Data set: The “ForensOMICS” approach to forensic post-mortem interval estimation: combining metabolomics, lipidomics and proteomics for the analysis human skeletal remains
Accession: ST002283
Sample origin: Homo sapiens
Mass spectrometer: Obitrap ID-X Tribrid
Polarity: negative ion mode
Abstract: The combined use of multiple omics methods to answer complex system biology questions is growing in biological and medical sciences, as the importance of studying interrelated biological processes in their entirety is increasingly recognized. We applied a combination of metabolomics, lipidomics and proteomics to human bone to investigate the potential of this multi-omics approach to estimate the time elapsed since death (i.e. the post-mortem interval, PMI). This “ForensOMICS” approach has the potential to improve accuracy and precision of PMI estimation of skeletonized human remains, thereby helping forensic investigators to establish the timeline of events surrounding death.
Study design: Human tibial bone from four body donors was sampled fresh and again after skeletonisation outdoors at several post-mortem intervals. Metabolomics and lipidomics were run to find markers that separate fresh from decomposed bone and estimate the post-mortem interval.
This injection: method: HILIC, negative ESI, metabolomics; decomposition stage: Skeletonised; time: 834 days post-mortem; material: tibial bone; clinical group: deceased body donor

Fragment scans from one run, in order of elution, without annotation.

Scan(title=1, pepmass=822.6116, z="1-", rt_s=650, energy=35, mass_to_charge=[92.8783, 93.8734, 95.0502, 107.0047, 231.9533, 350.9129, 510.8557], intensity=[48, 49, 52, 63, 95, 100, 94])

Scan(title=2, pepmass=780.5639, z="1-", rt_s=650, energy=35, mass_to_charge=[112.1220, 126.1224, 130.0120, 165.9436, 174.9553, 218.0641, 264.1814, 297.8657, 304.9108, 458.9599, 522.1756, 548.8668, 641.6258, 650.0317, 680.3172, 734.6992], intensity=[19, 22, 21, 30, 42, 29, 27, 28, 60, 32, 34, 32, 30, 33, 31, 100])

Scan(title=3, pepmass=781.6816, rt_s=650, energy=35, mass_to_charge=[106.0306, 106.9360, 139.9775, 174.1178, 242.8426, 279.0928, 399.3462, 488.8660, 594.9178, 609.7758, 735.7028, 781.6836], intensity=[12, 10, 12, 16, 16, 17, 17, 21, 20, 17, 44, 100])

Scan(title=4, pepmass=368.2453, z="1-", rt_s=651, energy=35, mass_to_charge=[79.9772, 110.9471, 199.0446, 219.2345, 221.9409, 224.0760, 296.0961, 324.0913, 361.7806], intensity=[19, 22, 23, 23, 22, 60, 49, 100, 27])

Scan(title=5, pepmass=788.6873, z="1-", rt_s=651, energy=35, mass_to_charge=[97.9605, 104.9343, 106.0928, 122.9781, 201.8788, 203.8989, 234.1321, 349.2816, 354.2771, 403.0707, 429.0814, 470.4190, 509.0753, 752.7109, 788.6899], intensity=[5, 8, 6, 7, 9, 9, 9, 11, 12, 14, 10, 18, 11, 100, 30])

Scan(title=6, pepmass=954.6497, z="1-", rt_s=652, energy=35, mass_to_charge=[196.8611, 286.8602, 288.1397, 359.7601, 365.0341, 570.8664, 615.2477, 640.7892, 777.5420, 819.5812, 887.7245, 891.6222, 909.6458], intensity=[4, 4, 4, 5, 4, 5, 6, 5, 33, 27, 8, 5, 100])

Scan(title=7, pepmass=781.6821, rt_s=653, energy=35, mass_to_charge=[124.9116, 159.8288, 270.7588, 284.8294, 297.3640, 342.1026, 374.9636, 735.7025, 781.6840], intensity=[15, 21, 31, 25, 23, 27, 25, 53, 100])

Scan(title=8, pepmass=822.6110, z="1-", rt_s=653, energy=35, mass_to_charge=[97.9070, 178.8762, 472.0092, 492.4080, 563.0607, 612.7454], intensity=[48, 77, 100, 90, 98, 85])

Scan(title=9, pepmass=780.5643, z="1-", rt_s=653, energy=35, mass_to_charge=[124.0736, 190.0768, 207.7867, 215.9588, 304.9127, 474.7719, 645.3253], intensity=[54, 96, 71, 74, 100, 76, 79])

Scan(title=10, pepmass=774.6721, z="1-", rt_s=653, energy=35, mass_to_charge=[108.0760, 121.1353, 140.9858, 170.9046, 174.9552, 203.2438, 220.2447, 239.1085, 304.9122, 325.8466, 365.3778, 411.3830, 462.2819, 463.2894, 464.2844, 466.4248, 594.3811, 596.3815, 728.4834, 738.6954, 774.6730], intensity=[4, 3, 4, 4, 5, 4, 4, 5, 5, 5, 8, 10, 6, 6, 5, 8, 7, 15, 13, 100, 61])

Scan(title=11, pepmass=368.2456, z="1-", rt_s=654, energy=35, mass_to_charge=[183.0498, 224.0753, 268.0660, 294.0226, 296.0969, 324.0912], intensity=[33, 36, 39, 26, 45, 100])

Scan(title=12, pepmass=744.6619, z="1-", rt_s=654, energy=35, mass_to_charge=[108.9006, 113.9229, 116.8835, 160.8746, 166.8254, 225.8642, 255.3130, 255.7861, 344.9571, 546.0107, 710.8325, 744.6599], intensity=[28, 26, 31, 35, 42, 49, 45, 51, 44, 45, 46, 100])
